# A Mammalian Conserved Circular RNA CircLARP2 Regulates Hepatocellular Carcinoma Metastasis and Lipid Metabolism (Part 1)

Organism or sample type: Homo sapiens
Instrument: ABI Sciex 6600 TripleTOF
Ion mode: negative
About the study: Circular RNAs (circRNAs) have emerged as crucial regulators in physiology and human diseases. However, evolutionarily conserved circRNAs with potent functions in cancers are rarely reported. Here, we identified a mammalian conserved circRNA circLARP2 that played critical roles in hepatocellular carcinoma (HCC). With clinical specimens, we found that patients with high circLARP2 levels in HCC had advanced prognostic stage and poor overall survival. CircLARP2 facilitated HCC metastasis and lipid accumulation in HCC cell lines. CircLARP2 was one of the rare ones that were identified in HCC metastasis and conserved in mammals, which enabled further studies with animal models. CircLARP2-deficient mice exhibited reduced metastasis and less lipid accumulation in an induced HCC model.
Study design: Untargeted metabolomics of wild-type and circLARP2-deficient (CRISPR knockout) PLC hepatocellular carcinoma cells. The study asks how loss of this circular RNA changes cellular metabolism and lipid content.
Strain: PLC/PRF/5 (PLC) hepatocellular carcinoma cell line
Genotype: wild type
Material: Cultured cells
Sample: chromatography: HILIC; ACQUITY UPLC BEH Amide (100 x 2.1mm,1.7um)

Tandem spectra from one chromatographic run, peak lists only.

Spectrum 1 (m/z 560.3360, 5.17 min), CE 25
>70%: 492.3483
10-30%: 174.9558,213.9258,278.9156,288.9369,294.8854,301.9153,301.9522,318.1579
<10%: 184.1400,487.8396

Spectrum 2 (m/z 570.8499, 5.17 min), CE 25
>70%: 304.9148
30-70%: 174.9557,434.8760
10-30%: 122.0767,301.9420
<10%: 134.9878,164.1721,252.9196,299.2714,305.8324

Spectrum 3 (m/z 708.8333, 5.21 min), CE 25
>70%: 112.9847,232.9146,301.9236
30-70%: 173.8804,174.9554,215.8678,215.8867,242.9442,577.5883

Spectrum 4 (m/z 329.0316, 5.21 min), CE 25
>70%: 174.9558,241.0516
30-70%: 90.9328,146.9229,192.9312,197.0608,285.0421,301.9289
10-30%: 98.9861,124.9491,135.1727,230.2439,245.8769,260.8839

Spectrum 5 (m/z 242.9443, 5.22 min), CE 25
>70%: 174.9559
10-30%: 146.9608

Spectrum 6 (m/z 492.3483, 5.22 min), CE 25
>70%: 492.3482
10-30%: 196.0376,288.9367
<10%: 78.9578,140.0109,174.9551,294.8892,437.7575

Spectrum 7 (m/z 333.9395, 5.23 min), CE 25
>70%: 129.9755
10-30%: 174.9565,178.0297,215.0414,265.8938,301.9297,305.9018,306.8093

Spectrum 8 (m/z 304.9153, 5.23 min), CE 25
>70%: 174.9559
10-30%: 146.9608

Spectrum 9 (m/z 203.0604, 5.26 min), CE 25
>70%: 161.0129
10-30%: 203.0604
<10%: 114.9381,118.9658,156.9996,158.9974

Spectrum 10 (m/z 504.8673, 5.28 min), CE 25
>70%: 164.9268,174.9562,232.9160,301.9164
10-30%: 106.8563,216.9430,284.9336,300.9077,438.6998

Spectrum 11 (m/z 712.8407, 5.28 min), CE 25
>70%: 304.9148
10-30%: 102.9558,112.9849,174.9563,301.9268,372.9044,406.0580
<10%: 216.8550,366.6945

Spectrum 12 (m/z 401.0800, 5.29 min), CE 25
>70%: 112.9850
30-70%: 301.9264,331.1107,357.0894
10-30%: 116.9431,180.9729,248.9060,264.8775,264.9369,313.1007
<10%: 86.9077

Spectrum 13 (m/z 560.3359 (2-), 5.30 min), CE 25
>70%: 288.9376,492.3472
30-70%: 153.6151,217.9714,294.8900,304.9174,680.3434,691.3499,740.0236
10-30%: 89.9088,201.7594,283.5253

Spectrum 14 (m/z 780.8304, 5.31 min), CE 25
>70%: 304.9139
30-70%: 301.9207
10-30%: 84.0356,95.1137,97.9679,112.9853,307.7524,372.9027,399.9563,569.1382

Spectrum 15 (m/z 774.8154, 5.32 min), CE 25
>70%: 214.0317,434.8729
30-70%: 112.9851,214.8855,247.7742,301.9077,301.9448,304.9158,483.3956,585.9963

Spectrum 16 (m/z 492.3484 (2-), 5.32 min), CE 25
>70%: 492.3485
10-30%: 288.9365,301.9305
<10%: 100.7791,123.1703,166.8647,173.8115,174.9550,185.7556,196.0384,254.5826,301.8939,535.2875

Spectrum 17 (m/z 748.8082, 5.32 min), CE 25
>70%: 112.9849,301.9240,408.8756,476.8665
30-70%: 143.1627,407.6644,508.8713,623.5416,728.3836

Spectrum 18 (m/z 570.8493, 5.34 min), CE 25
>70%: 304.9153
30-70%: 174.9560
10-30%: 301.9323,434.8729
<10%: 216.9305,220.9727,388.8304

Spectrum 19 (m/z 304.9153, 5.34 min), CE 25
>70%: 174.9560
10-30%: 146.9608

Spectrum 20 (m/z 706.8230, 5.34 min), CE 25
>70%: 304.9146,434.8763
30-70%: 112.9848
10-30%: 94.0857,174.9555,240.9614,301.9344,358.8335,612.4413

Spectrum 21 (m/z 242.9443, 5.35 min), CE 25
>70%: 174.9560
10-30%: 146.9608

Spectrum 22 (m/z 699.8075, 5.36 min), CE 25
>70%: 112.9854
30-70%: 107.7367,160.2797,173.6758,217.9789,304.9167
10-30%: 147.2013

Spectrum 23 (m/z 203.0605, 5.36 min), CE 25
>70%: 161.0130
10-30%: 203.0605
<10%: 114.9380,118.9657,156.9993,158.9977

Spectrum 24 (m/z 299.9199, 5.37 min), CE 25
>70%: 187.9424
30-70%: 180.1657,190.0916,192.9990,217.9722,231.9349

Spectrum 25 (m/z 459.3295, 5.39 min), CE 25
>70%: 459.3292
<10%: 75.0371,174.9557,254.9195,276.0324,301.9125

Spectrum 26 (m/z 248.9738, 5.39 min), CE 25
>70%: 112.9850,248.9741
10-30%: 180.9118
<10%: 180.9230

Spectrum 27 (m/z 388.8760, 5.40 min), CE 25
>70%: 174.9560
10-30%: 184.9511,214.9515,252.9072,274.9205,276.8988,301.9229,375.9419
<10%: 153.8862

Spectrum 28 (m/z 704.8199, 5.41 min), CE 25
>70%: 112.9849
30-70%: 102.9561,184.2320,205.0145,217.9650,291.1899,301.9303,304.9139

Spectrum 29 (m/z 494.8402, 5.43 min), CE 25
>70%: 78.2388,81.8689,83.3780,147.2856,180.2857,290.9382,352.3337

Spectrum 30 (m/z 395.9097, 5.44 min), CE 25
>70%: 191.9468
10-30%: 174.9558,217.9803,259.9348
<10%: 121.1014

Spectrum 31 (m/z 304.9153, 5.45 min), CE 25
>70%: 174.9560
10-30%: 146.9608

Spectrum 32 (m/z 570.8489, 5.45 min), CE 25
>70%: 304.9153
30-70%: 174.9560,434.8745
10-30%: 214.1321,301.9167,437.8168
<10%: 124.8549,459.5508

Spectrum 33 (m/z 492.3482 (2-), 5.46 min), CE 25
>70%: 492.3479
30-70%: 214.1118,288.9372
10-30%: 174.9557,196.0383,301.9363,465.1238
<10%: 131.6458,141.4252,189.4089,243.4608,457.6200

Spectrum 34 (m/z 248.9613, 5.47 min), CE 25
>70%: 112.9849
10-30%: 180.9120
<10%: 180.9237

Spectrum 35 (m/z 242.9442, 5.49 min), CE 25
>70%: 174.9559
10-30%: 146.9608

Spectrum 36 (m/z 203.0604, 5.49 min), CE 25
>70%: 161.0130
10-30%: 118.9654,203.0601
<10%: 114.9378,156.9986

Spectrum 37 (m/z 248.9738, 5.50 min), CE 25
>70%: 112.9849,248.9740
10-30%: 180.9121
<10%: 180.9236

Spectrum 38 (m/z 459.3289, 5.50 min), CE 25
>70%: 459.3291
<10%: 106.8790,174.9557,194.0286,254.9187,301.9251

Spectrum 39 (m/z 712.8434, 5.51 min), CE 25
>70%: 304.9153
10-30%: 102.9561,112.9851,174.9558,214.2534,214.2737,301.9196,364.1122,372.9040
<10%: 209.9514,225.7763,225.8986,232.0451,284.2541,590.8534,636.2947

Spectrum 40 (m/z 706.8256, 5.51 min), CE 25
>70%: 304.9146,434.8766
30-70%: 112.9851,301.9174
10-30%: 112.0184,165.8116,174.9561,298.3634,382.1984
